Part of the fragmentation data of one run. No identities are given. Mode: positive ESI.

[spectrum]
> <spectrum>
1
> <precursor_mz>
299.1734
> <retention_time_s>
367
Masse 109.105 Int. 535 | Masse 127.080 Int. 662 | Masse 152.066 Int. 493 | Masse 173.132 Int. 591 | Masse 182.997 Int. 70 |
Masse 190.242 Int. 887 | Masse 193.154 Int. 521 | Masse 213.869 Int. 803 | Masse 221.227 Int. 620 | Masse 237.939 Int. 479 |
Masse 252.130 Int. 605 | Masse 257.244 Int. 1000 | Masse 259.825 Int. 169 | Masse 261.107 Int. 733 | Masse 283.184 Int. 803 |
Masse 283.230 Int. 690 | Masse 283.271 Int. 648 | Masse 284.266 Int. 338 | Masse 291.156 Int. 465 | Masse 297.293 Int. 690

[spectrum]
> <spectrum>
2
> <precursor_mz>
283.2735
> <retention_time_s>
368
Masse 141.091 Int. 613 | Masse 179.146 Int. 1000 | Masse 194.001 Int. 533 | Masse 197.045 Int. 194 | Masse 209.100 Int. 613 |
Masse 237.178 Int. 500 | Masse 238.114 Int. 484 | Masse 239.143 Int. 307 | Masse 240.000 Int. 145 | Masse 245.182 Int. 597 |
Masse 245.235 Int. 758 | Masse 262.124 Int. 661 | Masse 268.272 Int. 613 | Masse 270.722 Int. 274 | Masse 281.170 Int. 581

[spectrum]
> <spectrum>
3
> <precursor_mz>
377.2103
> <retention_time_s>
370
Masse 147.137 Int. 94 | Masse 150.028 Int. 89 | Masse 173.080 Int. 87 | Masse 194.093 Int. 82 | Masse 197.051 Int. 71 |
Masse 199.112 Int. 96 | Masse 235.052 Int. 73 | Masse 237.202 Int. 108 | Masse 252.164 Int. 71 | Masse 253.902 Int. 90 |
Masse 259.123 Int. 85 | Masse 275.788 Int. 83 | Masse 297.241 Int. 1000 | Masse 298.243 Int. 317 | Masse 300.158 Int. 74 |
Masse 305.884 Int. 80 | Masse 317.060 Int. 78 | Masse 317.210 Int. 101 | Masse 322.654 Int. 71 | Masse 325.040 Int. 101 |
Masse 331.218 Int. 96 | Masse 334.158 Int. 71 | Masse 335.163 Int. 92 | Masse 338.059 Int. 85 | Masse 338.172 Int. 82 |
Masse 346.097 Int. 82 | Masse 361.242 Int. 71 | Masse 375.362 Int. 80

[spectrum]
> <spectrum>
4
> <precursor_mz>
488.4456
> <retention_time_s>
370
Masse 102.097 Int. 692 | Masse 127.033 Int. 590 | Masse 147.079 Int. 577 | Masse 151.118 Int. 756 | Masse 167.069 Int. 641 |
Masse 185.092 Int. 551 | Masse 201.165 Int. 654 | Masse 220.958 Int. 641 | Masse 236.991 Int. 590 | Masse 240.972 Int. 603 |
Masse 241.995 Int. 616 | Masse 262.153 Int. 551 | Masse 284.273 Int. 603 | Masse 303.186 Int. 692 | Masse 338.340 Int. 1000 |
Masse 339.208 Int. 590 | Masse 339.340 Int. 526 | Masse 393.162 Int. 975 | Masse 394.167 Int. 616 | Masse 399.364 Int. 577 |
Masse 401.215 Int. 551 | Masse 408.165 Int. 577 | Masse 411.179 Int. 538 | Masse 425.181 Int. 795 | Masse 449.306 Int. 564 |
Masse 468.846 Int. 616 | Masse 485.254 Int. 705 | Masse 486.310 Int. 526

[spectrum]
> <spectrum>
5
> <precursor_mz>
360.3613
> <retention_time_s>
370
Masse 165.074 Int. 673 | Masse 193.054 Int. 963 | Masse 213.770 Int. 800 | Masse 241.046 Int. 582 | Masse 267.213 Int. 654 |
Masse 281.041 Int. 618 | Masse 281.241 Int. 673 | Masse 281.268 Int. 800 | Masse 300.275 Int. 618 | Masse 301.179 Int. 491 |
Masse 317.208 Int. 891 | Masse 324.308 Int. 418 | Masse 324.337 Int. 727 | Masse 334.035 Int. 618 | Masse 335.138 Int. 1000 |
Masse 337.206 Int. 727 | Masse 342.334 Int. 473 | Masse 343.149 Int. 582 | Masse 358.338 Int. 473

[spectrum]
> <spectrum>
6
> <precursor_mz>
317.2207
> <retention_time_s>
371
Masse 92.955 Int. 315 | Masse 117.069 Int. 331 | Masse 123.123 Int. 123 | Masse 142.912 Int. 254 | Masse 143.086 Int. 285 |
Masse 152.855 Int. 415 | Masse 161.964 Int. 115 | Masse 165.125 Int. 308 | Masse 179.037 Int. 215 | Masse 208.852 Int. 369 |
Masse 216.025 Int. 362 | Masse 219.089 Int. 115 | Masse 245.107 Int. 262 | Masse 253.129 Int. 392 | Masse 257.118 Int. 362 |
Masse 275.167 Int. 346 | Masse 276.002 Int. 138 | Masse 298.265 Int. 254 | Masse 315.221 Int. 1000 | Masse 315.343 Int. 208

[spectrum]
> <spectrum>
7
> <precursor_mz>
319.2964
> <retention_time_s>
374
Masse 133.088 Int. 312 | Masse 135.181 Int. 136 | Masse 151.095 Int. 1000 | Masse 160.141 Int. 296 | Masse 191.179 Int. 320 |
Masse 200.979 Int. 248 | Masse 274.118 Int. 384 | Masse 282.257 Int. 392 | Masse 317.211 Int. 904

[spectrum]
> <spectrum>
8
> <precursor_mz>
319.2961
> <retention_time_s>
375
Masse 117.095 Int. 295 | Masse 133.087 Int. 604 | Masse 135.116 Int. 295 | Masse 151.097 Int. 216 | Masse 152.100 Int. 281 |
Masse 152.840 Int. 79 | Masse 160.134 Int. 245 | Masse 213.220 Int. 324 | Masse 217.969 Int. 230 | Masse 278.116 Int. 353 |
Masse 291.152 Int. 288 | Masse 311.229 Int. 324 | Masse 311.883 Int. 259 | Masse 317.146 Int. 295 | Masse 317.210 Int. 1000 |
Masse 317.276 Int. 58 | Masse 319.291 Int. 237

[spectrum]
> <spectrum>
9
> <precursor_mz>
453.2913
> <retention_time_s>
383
Masse 80.949 Int. 463 | Masse 112.049 Int. 505 | Masse 133.083 Int. 432 | Masse 136.931 Int. 484 | Masse 152.064 Int. 516 |
Masse 177.165 Int. 410 | Masse 191.187 Int. 600 | Masse 227.199 Int. 779 | Masse 239.165 Int. 442 | Masse 257.240 Int. 421 |
Masse 263.146 Int. 505 | Masse 283.182 Int. 495 | Masse 329.186 Int. 547 | Masse 365.145 Int. 758 | Masse 371.164 Int. 442 |
Masse 374.166 Int. 547 | Masse 379.161 Int. 442 | Masse 401.666 Int. 421 | Masse 403.159 Int. 474 | Masse 412.912 Int. 432 |
Masse 433.184 Int. 484 | Masse 434.294 Int. 505 | Masse 435.760 Int. 495 | Masse 441.365 Int. 590 | Masse 443.282 Int. 568 |
Masse 451.207 Int. 526 | Masse 451.263 Int. 1000 | Masse 451.376 Int. 453

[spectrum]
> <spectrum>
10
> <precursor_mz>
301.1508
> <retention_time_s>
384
Masse 148.941 Int. 444 | Masse 198.025 Int. 704 | Masse 203.089 Int. 852 | Masse 204.111 Int. 833 | Masse 218.919 Int. 556 |
Masse 231.884 Int. 407 | Masse 244.202 Int. 259 | Masse 245.073 Int. 667 | Masse 245.185 Int. 871 | Masse 259.107 Int. 574 |
Masse 259.216 Int. 537 | Masse 260.249 Int. 518 | Masse 261.049 Int. 815 | Masse 263.071 Int. 1000 | Masse 285.172 Int. 796 |
Masse 297.369 Int. 296

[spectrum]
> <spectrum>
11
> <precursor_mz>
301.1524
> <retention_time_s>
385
Masse 75.890 Int. 443 | Masse 100.992 Int. 240 | Masse 139.077 Int. 456 | Masse 156.105 Int. 342 | Masse 189.159 Int. 506 |
Masse 200.173 Int. 418 | Masse 205.116 Int. 506 | Masse 223.102 Int. 380 | Masse 227.148 Int. 1000 | Masse 227.184 Int. 494 |
Masse 245.078 Int. 456 | Masse 245.213 Int. 380 | Masse 247.087 Int. 430 | Masse 258.253 Int. 456 | Masse 265.152 Int. 240 |
Masse 285.237 Int. 430 | Masse 286.169 Int. 532 | Masse 286.243 Int. 392 | Masse 299.173 Int. 519 | Masse 299.349 Int. 456

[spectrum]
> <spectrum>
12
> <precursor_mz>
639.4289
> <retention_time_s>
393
Masse 111.080 Int. 145 | Masse 125.094 Int. 142 | Masse 127.038 Int. 137 | Masse 184.109 Int. 142 | Masse 199.094 Int. 161 |
Masse 208.134 Int. 139 | Masse 243.177 Int. 139 | Masse 243.751 Int. 134 | Masse 279.139 Int. 167 | Masse 287.143 Int. 167 |
Masse 295.187 Int. 134 | Masse 375.200 Int. 219 | Masse 450.281 Int. 147 | Masse 513.275 Int. 194 | Masse 526.186 Int. 167 |
Masse 532.275 Int. 145 | Masse 540.433 Int. 161 | Masse 553.304 Int. 702 | Masse 554.306 Int. 164 | Masse 561.394 Int. 1000 |
Masse 562.399 Int. 287 | Masse 595.305 Int. 169 | Masse 599.044 Int. 183 | Masse 624.386 Int. 145 | Masse 625.446 Int. 186 |
Masse 629.863 Int. 150 | Masse 636.369 Int. 191 | Masse 637.409 Int. 189

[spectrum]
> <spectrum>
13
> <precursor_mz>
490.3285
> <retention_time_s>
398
Masse 132.103 Int. 195 | Masse 140.074 Int. 165 | Masse 166.088 Int. 169 | Masse 249.970 Int. 169 | Masse 302.199 Int. 184 |
Masse 310.307 Int. 184 | Masse 314.189 Int. 195 | Masse 328.230 Int. 184 | Masse 340.359 Int. 1000 | Masse 341.359 Int. 240 |
Masse 383.404 Int. 172 | Masse 407.209 Int. 180 | Masse 431.198 Int. 210 | Masse 447.200 Int. 169 | Masse 448.214 Int. 180 |
Masse 457.314 Int. 221 | Masse 461.268 Int. 202 | Masse 468.916 Int. 169 | Masse 471.326 Int. 191 | Masse 479.329 Int. 180 |
Masse 479.819 Int. 281 | Masse 487.306 Int. 296 | Masse 487.358 Int. 524 | Masse 487.810 Int. 202 | Masse 488.357 Int. 198 |
Masse 488.429 Int. 307 | Masse 488.759 Int. 214 | Masse 488.790 Int. 172

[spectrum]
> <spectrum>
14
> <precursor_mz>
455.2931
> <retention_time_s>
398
Masse 107.089 Int. 315 | Masse 111.080 Int. 291 | Masse 111.841 Int. 267 | Masse 117.089 Int. 273 | Masse 121.065 Int. 261 |
Masse 155.092 Int. 254 | Masse 166.091 Int. 267 | Masse 168.105 Int. 406 | Masse 175.094 Int. 309 | Masse 228.169 Int. 370 |
Masse 232.130 Int. 254 | Masse 241.086 Int. 254 | Masse 261.107 Int. 261 | Masse 293.200 Int. 236 | Masse 294.210 Int. 327 |
Masse 298.172 Int. 297 | Masse 357.666 Int. 236 | Masse 362.715 Int. 267 | Masse 373.178 Int. 279 | Masse 377.317 Int. 261 |
Masse 387.233 Int. 279 | Masse 389.209 Int. 267 | Masse 413.202 Int. 436 | Masse 419.256 Int. 273 | Masse 441.322 Int. 509 |
Masse 453.208 Int. 242 | Masse 453.294 Int. 1000 | Masse 453.734 Int. 333

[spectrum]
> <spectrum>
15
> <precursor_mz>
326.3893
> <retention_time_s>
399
Masse 98.970 Int. 355 | Masse 131.913 Int. 263 | Masse 161.130 Int. 500 | Masse 173.080 Int. 619 | Masse 174.794 Int. 461 |
Masse 184.040 Int. 474 | Masse 186.223 Int. 619 | Masse 191.942 Int. 513 | Masse 194.775 Int. 553 | Masse 203.089 Int. 540 |
Masse 214.906 Int. 500 | Masse 237.050 Int. 579 | Masse 240.910 Int. 526 | Masse 263.231 Int. 276 | Masse 265.252 Int. 461 |
Masse 267.255 Int. 474 | Masse 273.265 Int. 685 | Masse 276.237 Int. 250 | Masse 279.192 Int. 671 | Masse 281.241 Int. 355 |
Masse 283.156 Int. 408 | Masse 285.289 Int. 526 | Masse 299.252 Int. 526 | Masse 308.339 Int. 368 | Masse 313.685 Int. 698 |
Masse 324.125 Int. 263 | Masse 324.247 Int. 1000

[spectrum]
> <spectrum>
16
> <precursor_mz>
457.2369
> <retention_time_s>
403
Masse 87.019 Int. 652 | Masse 111.984 Int. 591 | Masse 128.963 Int. 621 | Masse 142.941 Int. 803 | Masse 163.038 Int. 546 |
Masse 195.070 Int. 788 | Masse 206.126 Int. 682 | Masse 209.123 Int. 1000 | Masse 214.125 Int. 712 | Masse 215.999 Int. 743 |
Masse 224.970 Int. 864 | Masse 224.997 Int. 652 | Masse 245.189 Int. 576 | Masse 277.015 Int. 576 | Masse 283.294 Int. 591 |
Masse 297.276 Int. 818 | Masse 315.185 Int. 773 | Masse 333.192 Int. 576 | Masse 333.228 Int. 606 | Masse 351.226 Int. 712 |
Masse 358.197 Int. 712 | Masse 377.342 Int. 606 | Masse 379.159 Int. 636 | Masse 415.204 Int. 727 | Masse 422.249 Int. 758 |
Masse 439.335 Int. 606 | Masse 446.720 Int. 727 | Masse 455.359 Int. 576

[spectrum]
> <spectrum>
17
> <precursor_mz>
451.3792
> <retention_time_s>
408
Masse 97.105 Int. 297 | Masse 133.087 Int. 978 | Masse 134.091 Int. 313 | Masse 148.812 Int. 335 | Masse 169.194 Int. 401 |
Masse 177.110 Int. 1000 | Masse 181.096 Int. 264 | Masse 207.150 Int. 280 | Masse 213.226 Int. 368 | Masse 221.140 Int. 406 |
Masse 221.221 Int. 308 | Masse 222.143 Int. 280 | Masse 239.150 Int. 571 | Masse 245.092 Int. 346 | Masse 254.937 Int. 258 |
Masse 257.245 Int. 676 | Masse 265.163 Int. 527 | Masse 275.259 Int. 297 | Masse 277.098 Int. 280 | Masse 283.174 Int. 659 |
Masse 284.180 Int. 445 | Masse 301.269 Int. 643 | Masse 351.199 Int. 264 | Masse 363.312 Int. 357 | Masse 407.335 Int. 604 |
Masse 421.296 Int. 319 | Masse 448.311 Int. 297 | Masse 449.247 Int. 269

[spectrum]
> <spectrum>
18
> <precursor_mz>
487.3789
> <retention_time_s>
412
Masse 99.050 Int. 567 | Masse 105.034 Int. 433 | Masse 123.081 Int. 500 | Masse 125.096 Int. 404 | Masse 141.079 Int. 529 |
Masse 162.008 Int. 529 | Masse 168.113 Int. 442 | Masse 182.846 Int. 606 | Masse 185.122 Int. 539 | Masse 231.121 Int. 404 |
Masse 245.235 Int. 490 | Masse 255.231 Int. 1000 | Masse 259.126 Int. 510 | Masse 261.075 Int. 471 | Masse 263.153 Int. 414 |
Masse 338.355 Int. 433 | Masse 338.923 Int. 452 | Masse 339.267 Int. 414 | Masse 373.275 Int. 452 | Masse 377.330 Int. 481 |
Masse 391.336 Int. 490 | Masse 429.311 Int. 462 | Masse 453.471 Int. 558 | Masse 453.784 Int. 433 | Masse 478.318 Int. 654 |
Masse 485.288 Int. 769 | Masse 485.385 Int. 721 | Masse 485.772 Int. 510

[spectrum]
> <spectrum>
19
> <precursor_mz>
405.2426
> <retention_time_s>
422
Masse 129.021 Int. 91 | Masse 133.102 Int. 111 | Masse 177.194 Int. 111 | Masse 198.924 Int. 96 | Masse 201.151 Int. 99 |
Masse 217.135 Int. 94 | Masse 248.051 Int. 130 | Masse 263.159 Int. 94 | Masse 274.834 Int. 111 | Masse 307.257 Int. 138 |
Masse 310.784 Int. 103 | Masse 313.269 Int. 99 | Masse 319.289 Int. 130 | Masse 325.272 Int. 1000 | Masse 326.275 Int. 190 |
Masse 327.264 Int. 101 | Masse 359.233 Int. 99 | Masse 365.198 Int. 94 | Masse 385.265 Int. 94 | Masse 387.312 Int. 113 |
Masse 389.269 Int. 126 | Masse 402.384 Int. 133 | Masse 402.748 Int. 96 | Masse 403.071 Int. 96 | Masse 403.205 Int. 128 |
Masse 403.284 Int. 103 | Masse 403.345 Int. 103 | Masse 403.379 Int. 96

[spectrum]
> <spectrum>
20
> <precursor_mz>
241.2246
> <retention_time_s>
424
Masse 105.040 Int. 237 | Masse 115.077 Int. 196 | Masse 129.091 Int. 299 | Masse 140.111 Int. 412 | Masse 141.162 Int. 495 |
Masse 144.080 Int. 1000 | Masse 153.927 Int. 351 | Masse 181.109 Int. 546 | Masse 197.098 Int. 217 | Masse 205.190 Int. 485

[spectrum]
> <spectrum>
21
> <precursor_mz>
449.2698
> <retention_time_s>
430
Masse 143.098 Int. 51 | Masse 153.089 Int. 54 | Masse 203.148 Int. 44 | Masse 209.054 Int. 45 | Masse 226.210 Int. 43 |
Masse 233.959 Int. 40 | Masse 255.230 Int. 48 | Masse 259.062 Int. 47 | Masse 301.228 Int. 41 | Masse 313.336 Int. 53 |
Masse 329.164 Int. 51 | Masse 353.687 Int. 43 | Masse 367.659 Int. 40 | Masse 368.419 Int. 45 | Masse 369.299 Int. 1000 |
Masse 369.390 Int. 43 | Masse 370.302 Int. 232 | Masse 371.302 Int. 67 | Masse 387.221 Int. 51 | Masse 387.283 Int. 53 |
Masse 387.342 Int. 59 | Masse 410.287 Int. 41 | Masse 446.334 Int. 65 | Masse 447.291 Int. 72

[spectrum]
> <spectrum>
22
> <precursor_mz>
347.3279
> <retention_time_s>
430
Masse 107.069 Int. 115 | Masse 127.147 Int. 443 | Masse 133.086 Int. 271 | Masse 141.160 Int. 426 | Masse 151.099 Int. 1000 |
Masse 233.189 Int. 418 | Masse 236.101 Int. 172 | Masse 245.123 Int. 394 | Masse 247.181 Int. 328 | Masse 248.195 Int. 295 |
Masse 253.139 Int. 344 | Masse 267.168 Int. 353 | Masse 275.206 Int. 156 | Masse 327.264 Int. 320 | Masse 329.724 Int. 41 |
Masse 333.293 Int. 926 | Masse 345.075 Int. 361

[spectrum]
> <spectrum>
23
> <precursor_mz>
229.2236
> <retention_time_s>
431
Masse 97.101 Int. 408 | Masse 103.075 Int. 618 | Masse 117.032 Int. 579 | Masse 131.002 Int. 382 | Masse 144.071 Int. 487 |
Masse 145.016 Int. 460 | Masse 145.104 Int. 460 | Masse 145.128 Int. 526 | Masse 147.886 Int. 618 | Masse 150.085 Int. 526 |
Masse 151.093 Int. 421 | Masse 153.133 Int. 723 | Masse 157.083 Int. 658 | Masse 158.960 Int. 526 | Masse 163.025 Int. 553 |
Masse 178.045 Int. 329 | Masse 186.136 Int. 1000 | Masse 210.942 Int. 684 | Masse 212.135 Int. 631 | Masse 227.149 Int. 460 |
Masse 227.169 Int. 553

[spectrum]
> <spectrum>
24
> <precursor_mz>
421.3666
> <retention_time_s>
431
Masse 133.084 Int. 1000 | Masse 145.061 Int. 254 | Masse 151.079 Int. 249 | Masse 156.999 Int. 271 | Masse 177.111 Int. 243 |
Masse 183.220 Int. 271 | Masse 195.128 Int. 316 | Masse 218.951 Int. 237 | Masse 221.141 Int. 249 | Masse 227.236 Int. 288 |
Masse 239.150 Int. 249 | Masse 240.153 Int. 271 | Masse 248.838 Int. 203 | Masse 251.053 Int. 249 | Masse 255.240 Int. 265 |
Masse 271.266 Int. 243 | Masse 279.206 Int. 260 | Masse 315.282 Int. 243 | Masse 317.294 Int. 169 | Masse 320.175 Int. 260 |
Masse 332.741 Int. 192 | Masse 359.274 Int. 254 | Masse 363.216 Int. 220 | Masse 377.330 Int. 243 | Masse 404.247 Int. 249 |
Masse 406.402 Int. 113 | Masse 419.272 Int. 260 | Masse 419.778 Int. 96

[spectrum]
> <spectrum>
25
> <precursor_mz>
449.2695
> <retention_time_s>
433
Masse 208.878 Int. 63 | Masse 212.097 Int. 69 | Masse 222.918 Int. 47 | Masse 222.974 Int. 66 | Masse 259.168 Int. 58 |
Masse 267.132 Int. 69 | Masse 270.228 Int. 52 | Masse 299.238 Int. 73 | Masse 305.283 Int. 72 | Masse 307.676 Int. 96 |
Masse 313.160 Int. 78 | Masse 314.305 Int. 64 | Masse 318.177 Int. 54 | Masse 326.959 Int. 44 | Masse 332.320 Int. 51 |
Masse 345.080 Int. 64 | Masse 369.300 Int. 1000 | Masse 370.304 Int. 219 | Masse 371.298 Int. 113 | Masse 379.262 Int. 51 |
Masse 413.300 Int. 57 | Masse 432.306 Int. 61 | Masse 441.729 Int. 57 | Masse 446.421 Int. 64 | Masse 446.758 Int. 43 |
Masse 447.273 Int. 69 | Masse 447.308 Int. 52

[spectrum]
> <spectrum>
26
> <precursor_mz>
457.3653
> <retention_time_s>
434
Masse 95.085 Int. 476 | Masse 123.116 Int. 429 | Masse 143.086 Int. 429 | Masse 161.140 Int. 643 | Masse 200.097 Int. 417 |
Masse 229.156 Int. 452 | Masse 246.084 Int. 476 | Masse 258.122 Int. 607 | Masse 261.145 Int. 607 | Masse 272.148 Int. 452 |
Masse 273.269 Int. 547 | Masse 306.132 Int. 702 | Masse 308.165 Int. 547 | Masse 327.020 Int. 476 | Masse 348.215 Int. 750 |
Masse 349.110 Int. 536 | Masse 361.299 Int. 452 | Masse 375.250 Int. 488 | Masse 383.284 Int. 583 | Masse 396.276 Int. 500 |
Masse 397.362 Int. 500 | Masse 400.256 Int. 452 | Masse 406.198 Int. 536 | Masse 415.256 Int. 512 | Masse 421.345 Int. 488 |
Masse 441.377 Int. 440 | Masse 454.478 Int. 488 | Masse 455.315 Int. 1000

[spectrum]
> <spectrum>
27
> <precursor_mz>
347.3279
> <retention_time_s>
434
Masse 125.131 Int. 314 | Masse 127.116 Int. 471 | Masse 149.055 Int. 304 | Masse 151.092 Int. 1000 | Masse 227.160 Int. 510 |
Masse 241.256 Int. 274 | Masse 283.127 Int. 304 | Masse 289.074 Int. 255 | Masse 307.170 Int. 382 | Masse 331.284 Int. 353 |
Masse 341.202 Int. 422 | Masse 344.378 Int. 69 | Masse 345.148 Int. 294 | Masse 345.202 Int. 373 | Masse 345.239 Int. 353

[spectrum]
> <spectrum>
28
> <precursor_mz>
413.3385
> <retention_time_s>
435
Masse 109.104 Int. 452 | Masse 145.023 Int. 462 | Masse 188.885 Int. 376 | Masse 199.068 Int. 333 | Masse 253.034 Int. 430 |
Masse 269.152 Int. 452 | Masse 275.266 Int. 494 | Masse 285.233 Int. 387 | Masse 295.276 Int. 312 | Masse 298.963 Int. 452 |
Masse 311.289 Int. 419 | Masse 311.321 Int. 473 | Masse 315.209 Int. 419 | Masse 323.853 Int. 398 | Masse 325.310 Int. 752 |
Masse 326.300 Int. 452 | Masse 339.239 Int. 452 | Masse 339.652 Int. 408 | Masse 345.243 Int. 441 | Masse 353.265 Int. 645 |
Masse 358.377 Int. 656 | Masse 376.909 Int. 398 | Masse 381.672 Int. 441 | Masse 393.362 Int. 419 | Masse 395.361 Int. 462 |
Masse 405.272 Int. 570 | Masse 410.428 Int. 355 | Masse 411.351 Int. 1000

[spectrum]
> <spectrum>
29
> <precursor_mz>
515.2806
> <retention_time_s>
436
Masse 112.990 Int. 376 | Masse 141.162 Int. 360 | Masse 142.940 Int. 336 | Masse 175.843 Int. 392 | Masse 193.077 Int. 536 |
Masse 232.145 Int. 424 | Masse 240.151 Int. 320 | Masse 287.122 Int. 352 | Masse 311.258 Int. 336 | Masse 323.263 Int. 384 |
Masse 333.195 Int. 344 | Masse 367.415 Int. 352 | Masse 372.269 Int. 352 | Masse 379.335 Int. 344 | Masse 391.332 Int. 336 |
Masse 397.283 Int. 352 | Masse 399.289 Int. 336 | Masse 411.310 Int. 983 | Masse 426.319 Int. 432 | Masse 434.319 Int. 400 |
Masse 449.462 Int. 480 | Masse 456.323 Int. 344 | Masse 482.816 Int. 352 | Masse 511.347 Int. 536 | Masse 512.311 Int. 336 |
Masse 512.351 Int. 328 | Masse 513.309 Int. 424 | Masse 513.357 Int. 1000

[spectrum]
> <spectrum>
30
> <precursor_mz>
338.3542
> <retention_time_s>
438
Masse 132.093 Int. 259 | Masse 140.003 Int. 741 | Masse 195.009 Int. 722 | Masse 198.201 Int. 759 | Masse 207.207 Int. 870 |
Masse 209.189 Int. 759 | Masse 223.837 Int. 685 | Masse 225.860 Int. 518 | Masse 226.177 Int. 815 | Masse 277.214 Int. 537 |
Masse 279.073 Int. 759 | Masse 303.304 Int. 407 | Masse 308.280 Int. 1000 | Masse 321.308 Int. 907 | Masse 322.312 Int. 222 |
Masse 333.159 Int. 111 | Masse 336.279 Int. 759

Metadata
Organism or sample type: Homo sapiens
Acquired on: maXis
Study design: Skin swabs from many body sites of two healthy volunteers were analysed by LC-MS/MS to map the molecular composition of the skin surface in 3D. Beauty products used by the subjects and blanks are also included.
Extract: ethanol-water (1:1)
Clinical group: healthy
Material: skin swab
Method: electrospray ionization (positive), C18 reverse phase, maXis Impact
Study: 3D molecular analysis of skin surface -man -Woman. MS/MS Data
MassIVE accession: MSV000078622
